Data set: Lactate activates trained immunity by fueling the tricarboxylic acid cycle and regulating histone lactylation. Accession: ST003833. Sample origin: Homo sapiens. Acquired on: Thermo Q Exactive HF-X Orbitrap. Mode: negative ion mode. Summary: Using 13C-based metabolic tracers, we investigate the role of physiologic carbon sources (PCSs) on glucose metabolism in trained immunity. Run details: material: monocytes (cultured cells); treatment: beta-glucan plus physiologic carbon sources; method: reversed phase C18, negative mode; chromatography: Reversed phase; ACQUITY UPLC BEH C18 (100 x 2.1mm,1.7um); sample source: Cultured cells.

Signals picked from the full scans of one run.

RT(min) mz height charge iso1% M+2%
0.85 96.970 7.9e5 - - -
0.87 151.026 7.9e6 - - -
0.87 96.970 7.2e5 - - -
0.87 145.051 3.5e5 - - -
0.89 112.986 1.3e6 - - -
0.90 89.024 4.2e6 1 2 -
0.91 112.052 4.1e5 - - -
0.92 133.014 5.5e5 1 5 1
0.95 124.007 1.2e6 - - -
0.95 111.020 1.2e6 - - -
0.95 133.014 5.6e5 1 5 -
0.96 151.026 1.0e7 - - -
0.96 135.031 3.3e6 - - -
0.96 96.970 3.2e5 - - -
0.97 111.020 1.1e6 - - -
0.98 267.073 1.1e6 - - -
0.98 148.044 5.3e5 - - -
0.98 112.052 2.9e5 - - -
1.03 267.073 1.6e6 - - -
1.03 136.035 6.6e5 - - -
1.03 130.087 3.0e5 - - -
1.04 242.078 4.6e5 1 9 -
1.05 218.103 1.9e6 - - -
1.05 180.067 1.5e6 1 9 1
1.05 124.007 1.2e6 - - -
1.06 135.031 1.3e7 1 6 -
1.06 130.087 1.2e6 - - -
1.08 135.031 1.4e7 1 5 -
1.09 130.087 1.2e6 - - -
1.09 152.023 4.7e5 1 5 -
1.10 151.026 3.2e7 1 5 -
1.10 210.044 6.2e5 - - -
1.11 152.023 4.1e5 1 6 -
1.14 89.024 2.0e6 - - -
1.15 130.087 3.4e6 1 7 -
1.17 130.087 4.0e6 1 6 -
1.17 243.062 7.6e5 - - -
1.19 89.024 1.7e6 - - -
1.20 133.106 1.1e6 - - -
1.23 124.007 3.0e5 - - -
1.24 243.062 1.5e6 1 9 1
1.24 279.039 8.4e5 1 8 32
1.24 306.058 3.9e5 1 9 1
1.26 133.106 1.0e6 - - -
1.26 220.028 9.9e5 1 7 4
1.28 89.024 1.7e6 - - -
1.38 89.024 1.3e6 - - -
1.41 89.024 1.3e6 - - -
1.45 218.103 5.0e6 1 10 1
1.45 89.024 1.5e6 - - -
1.45 210.044 9.1e5 - - -
1.48 130.087 3.4e5 - - -
1.54 89.024 1.1e6 - - -
1.57 89.024 1.2e6 - - -
1.59 89.024 1.0e6 - - -
1.61 89.024 1.4e6 - - -
1.64 134.047 7.1e5 - - -
1.65 89.024 1.1e6 - - -
1.67 134.047 8.1e5 - - -
1.70 89.024 9.5e5 - - -
1.72 134.047 7.8e5 - - -
1.76 134.047 7.1e5 - - -
1.79 89.024 1.1e6 - - -
1.89 89.024 9.4e5 - - -
1.90 267.073 4.5e6 - - -
1.90 134.047 7.8e5 - - -
1.93 89.024 1.1e6 - - -
1.96 116.907 2.3e6 1 1 1
1.97 120.901 7.3e5 1 1 11
1.98 134.047 2.0e6 1 6 -
1.98 118.904 2.2e6 - - -
1.98 160.897 7.6e5 - - -
1.98 162.894 7.4e5 - - -
2.00 135.031 2.0e6 1 5 -
2.00 89.024 9.5e5 - - -
2.00 120.901 7.3e5 1 1 -
2.02 134.047 2.0e6 1 6 -
2.02 89.024 1.0e6 - - -
2.02 116.907 2.1e6 - - -
2.03 118.904 2.0e6 - - -
2.03 89.024 9.2e5 - - -
2.03 120.901 6.7e5 - - -
2.04 267.073 8.6e6 1 11 1
2.05 118.904 2.1e6 - - -
2.05 89.024 1.0e6 - - -
2.08 116.907 1.7e6 - - -
2.10 89.024 1.0e6 - - -
2.18 282.084 2.9e5 1 10 -
2.28 89.024 8.5e5 - - -
2.36 237.091 4.0e5 - - -
2.36 283.068 3.7e5 - - -
2.39 89.024 7.2e5 - - -
2.39 325.107 9.7e5 1 11 4
2.44 89.024 8.7e5 - - -
2.47 89.024 8.4e5 - - -
2.50 89.024 9.5e5 - - -
2.53 89.024 8.7e5 - - -
2.53 164.072 4.7e6 1 10 -
2.53 173.102 3.0e5 - - -
2.60 89.024 9.3e5 - - -
